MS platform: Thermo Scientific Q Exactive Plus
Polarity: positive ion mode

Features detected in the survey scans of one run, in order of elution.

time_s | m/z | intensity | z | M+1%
622 | 497.3050 | 1.4e6 | 3 | 64
622 | 643.7272 | 1.3e6 | 3 | 96
622 | 649.4027 | 1.3e6 | 3 | 87
622 | 496.5693 | 1.1e6 | - | -
622 | 638.0517 | 9.9e5 | 3 | 107
622 | 491.6298 | 8.0e5 | 3 | 88
622 | 444.7428 | 7.8e5 | 2 | 42
622 | 485.9544 | 5.6e5 | 3 | 81
622 | 620.3711 | 5.6e5 | 3 | 86
622 | 745.4542 | 5.5e5 | 2 | 101
622 | 483.7997 | 4.9e5 | 2 | 88
622 | 488.0565 | 4.5e5 | - | -
622 | 274.1433 | 3.2e6 | 1 | 16
622 | 382.2793 | 5.4e5 | - | -
623 | 645.0627 | 1.6e6 | 3 | 89
623 | 488.5564 | 1.1e6 | - | -
623 | 482.2588 | 7.5e5 | 2 | 44
623 | 488.8070 | 7.1e5 | - | -
623 | 639.3874 | 5.8e5 | 3 | 86
623 | 633.7118 | 5.1e5 | 3 | 91
623 | 475.5360 | 4.9e5 | 2 | 44
623 | 475.7870 | 4.5e5 | - | -
624 | 502.5671 | 2.2e6 | 2 | 46
624 | 494.3049 | 2.1e6 | - | -
624 | 669.7536 | 2.1e6 | 3 | 99
624 | 502.8181 | 1.9e6 | - | -
624 | 498.3105 | 1.9e6 | 2 | 50
624 | 490.0482 | 1.8e6 | 2 | 30
624 | 494.0540 | 1.8e6 | 2 | 62
624 | 498.5614 | 1.7e6 | - | -
624 | 489.7973 | 1.7e6 | 2 | 53
624 | 507.5760 | 1.3e6 | - | -
624 | 658.4028 | 1.0e6 | 3 | 92
624 | 664.0781 | 9.7e5 | 3 | 103
624 | 652.7272 | 7.5e5 | 3 | 101
624 | 508.3621 | 7.5e5 | 1 | 34
624 | 492.9654 | 6.9e5 | 3 | 87
624 | 494.8061 | 5.4e5 | - | -
624 | 635.0461 | 5.2e5 | 3 | 93
625 | 539.3212 | 4.7e5 | 2 | 62
626 | 517.6561 | 3.0e6 | 3 | 85
626 | 510.7819 | 2.0e6 | 2 | 55
626 | 511.9807 | 1.2e6 | 1 | 11
626 | 506.3052 | 8.9e5 | 3 | 82
626 | 500.6299 | 6.0e5 | 3 | 81
626 | 767.4673 | 5.1e5 | 2 | 64
626 | 608.2902 | 4.5e5 | - | -
626 | 499.3123 | 1.6e6 | 2 | 50
626 | 499.5631 | 1.4e6 | - | -
626 | 502.2688 | 1.2e6 | 2 | 51
626 | 659.7383 | 1.1e6 | 3 | 107
626 | 486.7934 | 5.9e5 | - | -
626 | 486.5427 | 5.6e5 | 2 | 48
626 | 495.0560 | 4.9e5 | 2 | 57
626 | 495.3068 | 4.7e5 | - | -
626 | 420.2585 | 4.6e5 | - | -
626 | 654.0630 | 4.4e5 | 3 | 86
626 | 482.2859 | 4.3e5 | 2 | 74
627 | 513.8248 | 2.2e6 | - | -
627 | 513.5740 | 2.1e6 | 2 | 63
627 | 509.3173 | 2.1e6 | 2 | 61
627 | 505.0607 | 2.0e6 | 2 | 56
627 | 505.3116 | 2.0e6 | - | -
627 | 509.5682 | 1.9e6 | 2 | 31
627 | 684.4293 | 1.9e6 | 3 | 94
627 | 475.2692 | 1.8e6 | 2 | 45
627 | 501.0548 | 1.7e6 | - | -
627 | 500.8040 | 1.7e6 | 2 | 56
627 | 518.5826 | 1.6e6 | - | -
627 | 673.0783 | 8.1e5 | 3 | 82
627 | 678.7538 | 7.9e5 | 3 | 90
627 | 466.7560 | 7.8e5 | 2 | 46
627 | 507.6408 | 7.0e5 | 3 | 74
627 | 505.8129 | 5.9e5 | - | -
627 | 667.4027 | 5.6e5 | 3 | 101
627 | 501.5568 | 5.1e5 | - | -
627 | 518.8334 | 4.6e5 | - | -
628 | 504.2721 | 7.6e5 | 2 | 53
629 | 674.4138 | 9.3e5 | 3 | 84
630 | 532.3315 | 2.9e6 | 3 | 76
630 | 510.3189 | 1.7e6 | 2 | 59
630 | 510.5696 | 1.5e6 | - | -
630 | 526.6562 | 1.2e6 | 3 | 81
630 | 520.9808 | 9.3e5 | - | -
630 | 506.0623 | 6.6e5 | 2 | 51
630 | 506.3130 | 6.1e5 | - | -
630 | 501.8060 | 5.9e5 | 2 | 50
630 | 493.5434 | 5.8e5 | - | -
630 | 497.8005 | 5.5e5 | - | -
630 | 497.5494 | 5.5e5 | 2 | 73
630 | 502.0565 | 5.2e5 | - | -
630 | 515.6397 | 5.2e5 | - | -
630 | 516.3180 | 2.4e6 | 1 | 25
630 | 512.0612 | 2.3e6 | 1 | 26
630 | 524.8310 | 2.2e6 | - | -
630 | 516.0671 | 2.2e6 | 2 | 55
630 | 511.8104 | 2.1e6 | 2 | 56
630 | 532.7948 | 2.1e6 | 2 | 54
630 | 524.5803 | 2.0e6 | 2 | 66
630 | 520.3235 | 2.0e6 | 2 | 66
630 | 520.5745 | 1.9e6 | 2 | 38
630 | 529.5890 | 1.5e6 | - | -
630 | 699.1045 | 1.2e6 | 3 | 107
630 | 524.2816 | 1.2e6 | 2 | 52
630 | 516.8195 | 7.0e5 | 2 | 84
630 | 687.7535 | 6.6e5 | 3 | 98
630 | 512.5631 | 6.5e5 | 2 | 92
630 | 693.4288 | 5.7e5 | 3 | 107
630 | 525.3328 | 5.6e5 | - | -
630 | 682.0778 | 5.3e5 | 3 | 97
631 | 522.3146 | 6.7e5 | 3 | 74
631 | 689.0888 | 5.2e5 | 3 | 123
632 | 521.3255 | 1.8e6 | 2 | 55
632 | 521.5760 | 1.8e6 | - | -
632 | 504.5495 | 6.3e5 | - | -
632 | 508.5559 | 6.2e5 | 2 | 67
632 | 504.2995 | 5.1e5 | 2 | 57
632 | 522.0777 | 4.7e5 | - | -
633 | 547.0067 | 2.7e6 | 3 | 85
633 | 535.8376 | 2.4e6 | - | -
633 | 535.5866 | 2.3e6 | 2 | 64
633 | 527.3244 | 2.2e6 | 2 | 32
633 | 527.0734 | 2.2e6 | 2 | 57
633 | 531.3304 | 2.1e6 | 2 | 56
633 | 531.5810 | 2.1e6 | 2 | 33
633 | 522.8167 | 1.9e6 | 2 | 74
633 | 523.0677 | 1.8e6 | 2 | 42
633 | 540.5954 | 1.6e6 | - | -
633 | 541.3314 | 1.2e6 | 3 | 76
633 | 713.7798 | 9.6e5 | 3 | 105
633 | 488.7689 | 9.1e5 | 1 | 14
633 | 535.6557 | 8.0e5 | 3 | 92
633 | 517.0689 | 7.3e5 | 2 | 51
633 | 529.9805 | 7.3e5 | 3 | 62
633 | 508.8064 | 6.1e5 | 1 | 32
633 | 536.3400 | 5.0e5 | - | -
633 | 702.4289 | 4.3e5 | 3 | 121
634 | 526.2847 | 8.3e5 | 2 | 48
634 | 371.2574 | 6.2e5 | 1 | 28
634 | 583.3469 | 4.9e5 | 2 | 46
635 | 532.5824 | 2.2e6 | - | -
635 | 554.8079 | 1.9e6 | 2 | 58
635 | 533.8231 | 1.9e6 | 2 | 67
635 | 424.3049 | 1.7e6 | 1 | 28
635 | 389.2679 | 1.5e6 | 1 | 25
635 | 546.2943 | 1.2e6 | 2 | 54
635 | 532.8331 | 1.1e6 | - | -
635 | 536.9911 | 9.6e5 | 3 | 71
635 | 429.2603 | 7.8e5 | 1 | 31
635 | 519.5620 | 6.8e5 | 2 | 62
635 | 524.0694 | 6.8e5 | - | -
635 | 528.3260 | 6.5e5 | - | -
635 | 703.7640 | 6.4e5 | 3 | 100
635 | 534.5756 | 6.3e5 | - | -
635 | 515.3053 | 6.1e5 | 2 | 67
635 | 519.8135 | 6.1e5 | - | -
635 | 515.5561 | 6.0e5 | - | -
635 | 533.0841 | 5.3e5 | - | -
636 | 561.6822 | 2.8e6 | 3 | 82
636 | 546.5929 | 2.5e6 | 2 | 67
636 | 538.3305 | 2.3e6 | - | -
636 | 538.0798 | 2.3e6 | 2 | 70
636 | 546.8439 | 2.2e6 | - | -
636 | 542.5871 | 2.2e6 | - | -
636 | 542.3361 | 2.1e6 | 2 | 61
636 | 534.0740 | 2.0e6 | 1 | 38
636 | 551.6017 | 1.9e6 | - | -
636 | 728.4549 | 9.8e5 | 3 | 111
636 | 550.3310 | 8.9e5 | 3 | 80
636 | 538.8320 | 6.8e5 | - | -
636 | 543.0887 | 6.7e5 | - | -
636 | 525.0699 | 4.7e5 | - | -
637 | 556.0068 | 9.9e5 | 1 | 20
637 | 544.6556 | 5.7e5 | 3 | 96
638 | 543.5888 | 1.9e6 | - | -
638 | 543.3379 | 1.6e6 | 2 | 75
638 | 548.2975 | 7.9e5 | 2 | 69
638 | 526.5630 | 6.7e5 | - | -
638 | 526.3124 | 6.5e5 | 2 | 48
638 | 530.8194 | 4.9e5 | 2 | 56
638 | 718.4392 | 4.8e5 | 3 | 115
638 | 464.2842 | 4.4e5 | - | -
638 | 549.3370 | 2.3e6 | 1 | 27
638 | 553.5935 | 2.2e6 | - | -
638 | 557.5997 | 2.2e6 | 2 | 69
638 | 557.8506 | 2.1e6 | - | -
638 | 545.0804 | 2.0e6 | 1 | 30
638 | 553.3428 | 2.0e6 | 2 | 73
638 | 549.0861 | 1.9e6 | 2 | 68
638 | 544.8293 | 1.6e6 | 2 | 79
638 | 562.6084 | 1.6e6 | - | -
638 | 195.1376 | 7.0e5 | - | -
638 | 539.3324 | 7.0e5 | - | -
638 | 743.1304 | 6.4e5 | 3 | 123
638 | 530.5685 | 6.3e5 | 2 | 73
638 | 558.3526 | 6.2e5 | - | -
638 | 545.5821 | 5.7e5 | 2 | 105
638 | 544.0903 | 5.4e5 | - | -
638 | 549.8384 | 5.4e5 | - | -
638 | 554.0953 | 5.3e5 | - | -
638 | 539.5833 | 4.6e5 | - | -
638 | 230.1748 | 4.4e5 | - | -
639 | 163.0387 | 2.2e6 | 1 | 9
639 | 551.6663 | 6.7e5 | 3 | 89
640 | 576.3574 | 2.8e6 | 3 | 78
640 | 554.5956 | 1.7e6 | 2 | 34
640 | 554.3448 | 1.6e6 | 2 | 71
640 | 576.8208 | 1.6e6 | 2 | 63
640 | 570.6820 | 9.9e5 | 3 | 77
640 | 565.0065 | 9.6e5 | - | -
640 | 568.3073 | 8.7e5 | 2 | 56
640 | 303.1697 | 7.7e5 | 1 | 19
640 | 559.3312 | 6.1e5 | 3 | 73
640 | 536.0767 | 4.9e5 | - | -
641 | 572.8629 | 4.3e6 | 2 | 81
641 | 560.3441 | 2.1e6 | - | -
641 | 564.6006 | 2.1e6 | - | -
641 | 568.8572 | 2.1e6 | - | -
641 | 568.6063 | 1.8e6 | 2 | 71
641 | 560.0931 | 1.8e6 | 2 | 70
641 | 564.3496 | 1.8e6 | 2 | 74
641 | 556.0873 | 1.7e6 | 2 | 36
641 | 555.8363 | 1.6e6 | 2 | 80
641 | 573.6151 | 1.5e6 | - | -
641 | 569.3596 | 6.9e5 | - | -
641 | 537.5689 | 6.5e5 | 1 | 27
641 | 560.8456 | 6.2e5 | - | -
641 | 541.5752 | 5.8e5 | 2 | 81
641 | 565.1022 | 5.7e5 | - | -
641 | 541.8262 | 5.7e5 | - | -
642 | 547.0833 | 4.3e5 | - | -
642 | 566.3402 | 7.2e5 | 3 | 78
642 | 546.8319 | 4.6e5 | 2 | 60
643 | 584.1200 | 4.2e6 | - | -
643 | 591.0329 | 2.0e6 | 3 | 84
643 | 579.8638 | 2.0e6 | - | -
643 | 571.3506 | 1.7e6 | - | -
643 | 575.6070 | 1.7e6 | 2 | 39
643 | 565.6021 | 1.6e6 | - | -
643 | 579.6128 | 1.6e6 | 2 | 84
643 | 567.0938 | 1.5e6 | 2 | 37
643 | 565.3518 | 1.5e6 | 2 | 70
643 | 584.6216 | 1.5e6 | - | -
643 | 575.3571 | 1.4e6 | 2 | 90
643 | 571.0996 | 1.4e6 | 2 | 83
643 | 566.8426 | 1.3e6 | 2 | 78
643 | 585.3579 | 9.0e5 | 3 | 86
643 | 541.8091 | 8.9e5 | 2 | 36
643 | 579.6820 | 7.4e5 | 3 | 99
643 | 552.5816 | 7.2e5 | 2 | 58
643 | 580.3685 | 6.2e5 | - | -
643 | 556.8385 | 6.2e5 | 2 | 50
643 | 557.0893 | 5.9e5 | - | -
643 | 561.3464 | 5.9e5 | - | -
643 | 548.5761 | 5.8e5 | - | -
643 | 552.8325 | 5.5e5 | - | -
643 | 548.3254 | 5.5e5 | 2 | 57
643 | 574.0067 | 5.5e5 | 3 | 83
643 | 566.1040 | 4.3e5 | - | -
644 | 583.8693 | 3.8e6 | 2 | 77
644 | 607.3469 | 3.7e6 | 2 | 62
644 | 598.8339 | 1.4e6 | 2 | 56
644 | 590.3201 | 8.5e5 | 2 | 55
644 | 571.8518 | 4.6e5 | - | -
644 | 558.0901 | 4.6e5 | - | -
645 | 557.8391 | 5.0e5 | 2 | 59
646 | 594.8757 | 3.5e6 | 2 | 82
646 | 576.6085 | 1.6e6 | - | -
646 | 582.3567 | 1.6e6 | - | -
646 | 586.6135 | 1.5e6 | - | -
646 | 577.8490 | 1.2e6 | 2 | 75
646 | 586.3622 | 1.1e6 | 2 | 89
646 | 576.8592 | 1.1e6 | - | -
646 | 581.0173 | 6.8e5 | 3 | 76
646 | 609.3270 | 6.2e5 | 1 | 39
646 | 572.3525 | 6.1e5 | - | -
646 | 568.0956 | 5.9e5 | - | -
646 | 577.1106 | 5.5e5 | - | -
646 | 572.1013 | 5.4e5 | 2 | 83
646 | 587.1151 | 5.3e5 | - | -
646 | 559.5826 | 5.2e5 | - | -
646 | 563.5887 | 5.0e5 | 2 | 83
646 | 462.6818 | 4.6e5 | - | -
646 | 563.8400 | 4.6e5 | - | -
646 | 595.1265 | 4.4e6 | - | -
646 | 605.7082 | 2.1e6 | 3 | 91
646 | 590.8701 | 1.6e6 | - | -
646 | 578.1001 | 1.5e6 | 1 | 38
646 | 590.6191 | 1.5e6 | 2 | 78
646 | 595.6280 | 1.4e6 | - | -
646 | 582.1061 | 1.3e6 | 2 | 71
646 | 600.0327 | 7.9e5 | - | -
646 | 442.3152 | 7.2e5 | - | -
646 | 592.3237 | 7.1e5 | 2 | 62
646 | 594.6916 | 5.6e5 | 3 | 61
646 | 582.8585 | 5.3e5 | 2 | 102
646 | 578.6021 | 5.2e5 | 2 | 111
646 | 588.6819 | 4.7e5 | 3 | 90
647 | 563.3212 | 1.4e6 | 1 | 28
647 | 371.2573 | 5.4e5 | 1 | 28
648 | 606.1330 | 3.9e6 | - | -
648 | 629.3600 | 3.6e6 | 2 | 62
648 | 605.8821 | 3.5e6 | 2 | 78
648 | 88.0756 | 1.9e6 | - | -
648 | 587.6150 | 1.6e6 | - | -
648 | 601.8767 | 1.4e6 | 2 | 45
648 | 593.3634 | 1.3e6 | - | -
648 | 587.3641 | 1.3e6 | 2 | 81
648 | 597.6199 | 1.3e6 | - | -
648 | 601.6257 | 1.3e6 | 2 | 78
648 | 606.6346 | 1.2e6 | - | -
648 | 620.8468 | 1.2e6 | 2 | 62
648 | 589.1066 | 1.2e6 | 2 | 37
648 | 593.1125 | 1.1e6 | 2 | 65
648 | 597.3690 | 1.0e6 | 2 | 86
648 | 612.3330 | 7.1e5 | 2 | 55
648 | 583.1080 | 6.3e5 | 2 | 55
648 | 554.8079 | 6.0e5 | 2 | 52
648 | 574.8458 | 5.8e5 | 2 | 36
648 | 578.8515 | 5.4e5 | 2 | 66
648 | 488.5132 | 5.3e5 | - | -
648 | 588.1169 | 5.2e5 | - | -
648 | 570.5889 | 5.1e5 | - | -
648 | 488.3127 | 5.0e5 | - | -
648 | 570.3381 | 4.8e5 | 2 | 61
648 | 593.8649 | 4.6e5 | - | -
648 | 471.4870 | 4.6e5 | - | -
648 | 574.5952 | 4.5e5 | 2 | 78
648 | 488.7139 | 4.4e5 | - | -
648 | 474.8922 | 4.3e5 | - | -
649 | 303.1698 | 1.1e6 | 1 | 20
649 | 588.8555 | 9.1e5 | 2 | 106
649 | 357.2781 | 7.6e5 | 1 | 31
649 | 595.6926 | 5.1e5 | 3 | 84
649 | 606.8851 | 4.5e5 | - | -
649 | 598.1216 | 4.4e5 | - | -
650 | 620.3838 | 1.6e6 | 3 | 88
650 | 614.7082 | 6.2e5 | 3 | 91
650 | 609.0327 | 5.1e5 | - | -
650 | 603.3573 | 4.6e5 | 3 | 71
650 | 617.1396 | 3.0e6 | - | -
650 | 616.8888 | 2.4e6 | 2 | 87
650 | 598.6216 | 1.3e6 | - | -
650 | 598.3708 | 1.2e6 | 2 | 81
650 | 612.8834 | 1.2e6 | 2 | 42
650 | 617.6411 | 1.1e6 | - | -
650 | 608.6265 | 1.1e6 | 2 | 40
650 | 604.3699 | 1.1e6 | 2 | 41
650 | 600.1131 | 1.1e6 | 2 | 43
650 | 612.6324 | 1.0e6 | 2 | 84
650 | 599.8620 | 9.1e5 | 2 | 87
650 | 604.1190 | 9.0e5 | 2 | 84
650 | 608.3753 | 8.4e5 | 2 | 90
650 | 594.3607 | 6.9e5 | - | -
650 | 483.6974 | 6.8e5 | - | -
650 | 480.2921 | 6.2e5 | - | -
650 | 590.1089 | 5.0e5 | - | -
650 | 594.1144 | 4.7e5 | 2 | 76
650 | 480.0913 | 4.7e5 | - | -
650 | 483.4968 | 4.4e5 | - | -
650 | 581.5955 | 4.3e5 | - | -
651 | 497.3185 | 8.6e5 | - | -
651 | 497.1179 | 6.5e5 | - | -
651 | 614.3370 | 6.5e5 | 2 | 53
651 | 497.5191 | 5.4e5 | - | -
651 | 490.3516 | 5.3e5 | - | -
651 | 493.9132 | 4.6e5 | - | -
652 | 651.3731 | 2.7e6 | 2 | 69
652 | 250.1117 | 2.5e6 | 1 | 10
652 | 635.0591 | 1.2e6 | 3 | 109
652 | 642.8600 | 9.3e5 | 2 | 60
652 | 634.3460 | 5.3e5 | 2 | 67
652 | 610.3666 | 5.0e5 | 3 | 73
653 | 628.1463 | 2.4e6 | 2 | 38
653 | 627.8952 | 2.1e6 | 2 | 79
653 | 506.1236 | 1.8e6 | - | -
653 | 505.9230 | 1.5e6 | - | -
653 | 506.3243 | 1.3e6 | - | -
653 | 609.6283 | 1.2e6 | - | -
653 | 623.8898 | 1.1e6 | - | -
653 | 615.3770 | 1.0e6 | 2 | 38
653 | 609.3777 | 9.7e5 | 2 | 83
653 | 615.1255 | 9.1e5 | 2 | 71
653 | 611.1197 | 8.6e5 | 2 | 44
653 | 619.6331 | 8.4e5 | 2 | 48
653 | 610.8685 | 8.1e5 | 2 | 98
653 | 619.3826 | 7.9e5 | 2 | 80
653 | 623.6390 | 7.6e5 | 2 | 97
653 | 502.7185 | 7.3e5 | - | -
653 | 492.5027 | 6.9e5 | - | -
653 | 506.5250 | 6.3e5 | - | -
653 | 489.0976 | 6.3e5 | - | -
653 | 629.3840 | 5.8e5 | 3 | 88
653 | 495.9079 | 5.6e5 | - | -
653 | 499.3129 | 5.5e5 | 1 | 34
653 | 502.5177 | 5.4e5 | - | -
653 | 605.3725 | 5.2e5 | - | -
653 | 488.8967 | 4.9e5 | - | -
653 | 596.8588 | 4.8e5 | 1 | 29
653 | 499.1127 | 4.8e5 | - | -
